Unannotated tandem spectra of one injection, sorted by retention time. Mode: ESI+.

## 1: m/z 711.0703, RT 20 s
-----
(177.0322,14)
(179.0293,10)
(283.0324,10)
(285.0292,14)
(336.0336,52)
(338.0305,100)
(340.0273,37)
(444.0303,22)
(446.0269,15)
(499.0269,9)
-----

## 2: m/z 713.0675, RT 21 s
-----
(285.0461,15)
(336.0529,27)
(338.0501,100)
(340.0472,81)
(342.0437,14)
(444.0558,21)
(446.0529,36)
(448.0496,14)
(499.0560,18)
(713.0647,17)
-----

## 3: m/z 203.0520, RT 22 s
-----
(104.9915,3)
(120.9655,52)
(132.0770,22)
(162.1109,100)
-----

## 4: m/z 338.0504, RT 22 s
-----
(112.8979,5)
(114.8927,6)
(132.0779,7)
(144.1042,8)
(162.1117,100)
(165.9639,4)
(202.9672,24)
(203.0086,20)
(203.0512,24)
-----

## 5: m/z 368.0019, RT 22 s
-----
(120.9671,13)
(162.1113,100)
(186.9941,15)
(188.0017,9)
(202.9685,96)
(203.0544,36)
(203.9714,21)
(284.9754,16)
(285.9758,79)
(368.0026,41)
-----

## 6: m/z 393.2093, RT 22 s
-----
(112.8946,55)
(114.8925,100)
(162.1126,82)
(202.9670,99)
(203.9734,33)
(284.9691,31)
(285.9756,98)
(294.8729,89)
(367.9941,84)
(393.2095,96)
-----

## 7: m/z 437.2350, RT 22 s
-----
(114.8907,32)
(162.1120,53)
(202.9673,76)
(203.9708,39)
(284.9785,23)
(285.9735,79)
(294.8738,100)
(367.9982,91)
(393.2107,85)
(437.2335,79)
-----

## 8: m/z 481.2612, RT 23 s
-----
(136.9394,94)
(202.9685,15)
(218.9421,93)
(234.9157,26)
(294.8717,13)
(300.9453,82)
(316.9190,100)
(382.9475,14)
(393.2062,16)
(437.2312,16)
-----

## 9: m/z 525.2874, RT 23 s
-----
(136.9395,23)
(218.9419,100)
(234.9169,26)
(278.8993,13)
(284.9716,14)
(300.9443,96)
(316.9193,90)
(382.9492,16)
(437.2348,17)
(480.9246,69)
-----

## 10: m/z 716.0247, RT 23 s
-----
(218.9431,84)
(234.9147,26)
(278.9008,15)
(284.9700,15)
(294.8735,15)
(300.9459,73)
(316.9181,100)
(442.9068,14)
(480.9265,74)
(525.2814,22)
-----

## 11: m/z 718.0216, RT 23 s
-----
(218.9420,60)
(234.9170,27)
(278.9000,18)
(292.8742,16)
(294.8736,16)
(300.9457,59)
(316.9209,100)
(382.9445,19)
(398.9211,16)
(480.9244,57)
-----

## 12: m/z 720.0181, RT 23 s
-----
(136.9398,23)
(218.9418,38)
(234.9151,24)
(292.8730,37)
(294.8707,16)
(300.9456,74)
(316.9190,100)
(332.8924,17)
(398.9234,22)
(480.9260,83)
-----

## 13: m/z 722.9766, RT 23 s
-----
(218.9412,51)
(234.9156,52)
(292.8737,56)
(294.8718,37)
(300.9462,65)
(316.9192,100)
(332.8922,25)
(398.9221,33)
(480.9254,80)
(719.8669,37)
-----

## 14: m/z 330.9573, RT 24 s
-----
(136.9322,14)
(166.9412,100)
(249.0370,9)
(269.0298,6)
(299.1218,23)
(305.0488,21)
-----

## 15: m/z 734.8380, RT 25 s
-----
(234.9168,52)
(278.8991,40)
(292.8751,90)
(294.8719,80)
(316.9183,52)
(540.8846,45)
(541.2597,100)
(554.8575,48)
(638.8605,42)
(734.8408,71)
-----

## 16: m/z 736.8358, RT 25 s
-----
(234.9161,34)
(292.8745,100)
(294.8729,69)
(300.9432,33)
(316.9203,52)
(456.8798,34)
(541.2611,56)
(554.8560,43)
(734.8354,67)
(736.8375,39)
-----

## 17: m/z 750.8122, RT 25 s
-----
(234.9157,41)
(292.8744,100)
(294.8717,58)
(316.9189,57)
(472.8555,53)
(541.2590,60)
(554.8580,57)
(570.8318,37)
(734.8335,50)
(750.8056,56)
-----

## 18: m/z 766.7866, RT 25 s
-----
(234.9157,27)
(292.8752,100)
(316.9193,49)
(472.8542,50)
(488.8286,31)
(554.8550,27)
(570.8317,57)
(586.8009,29)
(750.8117,36)
(766.7844,39)
-----

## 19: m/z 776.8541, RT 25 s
-----
(292.8752,71)
(316.9200,68)
(318.9164,38)
(472.8542,31)
(496.9008,36)
(498.8980,37)
(570.8344,42)
(580.9002,36)
(596.8762,62)
(776.8530,100)
-----

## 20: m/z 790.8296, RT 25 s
-----
(234.9165,41)
(316.9189,100)
(332.8927,55)
(414.8954,45)
(496.8975,61)
(512.8734,59)
(594.8762,80)
(610.8481,61)
(776.8500,54)
(790.8254,97)
-----

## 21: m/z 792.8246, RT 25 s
-----
(234.9163,45)
(316.9188,100)
(332.8939,47)
(414.8953,44)
(496.8993,55)
(512.8746,49)
(594.8732,66)
(596.8776,41)
(610.8505,55)
(790.8289,58)
-----

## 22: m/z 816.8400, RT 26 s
-----
(316.9208,100)
(332.8929,56)
(496.9022,62)
(512.8741,56)
(514.8719,44)
(594.8761,67)
(596.8744,48)
(610.8472,54)
(790.8268,52)
(792.8261,67)
-----

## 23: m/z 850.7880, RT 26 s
-----
(316.9188,96)
(332.8940,69)
(496.9012,82)
(512.8742,73)
(514.8748,60)
(594.8774,74)
(596.8723,70)
(610.8537,63)
(790.8255,65)
(792.8286,100)
-----

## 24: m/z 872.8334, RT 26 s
-----
(316.9193,65)
(332.8939,34)
(414.8991,34)
(496.9006,59)
(512.8710,36)
(578.9014,34)
(594.8757,75)
(610.8499,31)
(774.8522,39)
(872.8315,100)
-----

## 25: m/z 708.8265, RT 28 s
-----
(218.9418,57)
(234.9141,59)
(300.9456,68)
(316.9189,100)
(332.8920,31)
(398.9194,40)
(453.1611,32)
(578.9021,47)
(579.3574,60)
(645.1993,44)
-----

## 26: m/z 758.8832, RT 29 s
-----
(218.9427,48)
(234.9173,74)
(300.9455,100)
(316.9176,86)
(332.8946,39)
(414.8954,39)
(425.1366,49)
(480.9225,56)
(578.9056,61)
(645.2177,57)
-----

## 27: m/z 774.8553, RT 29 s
-----
(218.9430,78)
(234.9158,99)
(300.9436,67)
(316.9203,100)
(332.8908,61)
(425.1342,80)
(453.1569,51)
(512.8721,94)
(562.9530,64)
(578.8946,51)
-----

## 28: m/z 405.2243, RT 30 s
-----
(105.0697,10)
(106.0735,6)
(121.0641,15)
(122.0679,8)
(147.0646,6)
(267.1224,17)
(268.1247,5)
(387.1788,100)
(388.1832,51)
(405.2185,27)
-----

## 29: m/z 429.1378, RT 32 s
-----
(119.0851,11)
(135.0799,4)
(409.1599,100)
(415.2095,41)
-----

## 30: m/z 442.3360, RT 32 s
-----
(119.0842,16)
(135.0793,21)
(281.1375,10)
(387.1765,6)
(409.1648,5)
(415.2101,100)
(425.3115,3)
(432.2382,20)
(442.3372,3)
-----

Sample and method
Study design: Human plasma lipidomics after dietary interventions: a saturated versus monounsaturated fat diet for 4 weeks, or overfeeding for 2 weeks. Runs are mostly individual plasma samples plus reference pooled samples.
Run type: pooled QC
Project: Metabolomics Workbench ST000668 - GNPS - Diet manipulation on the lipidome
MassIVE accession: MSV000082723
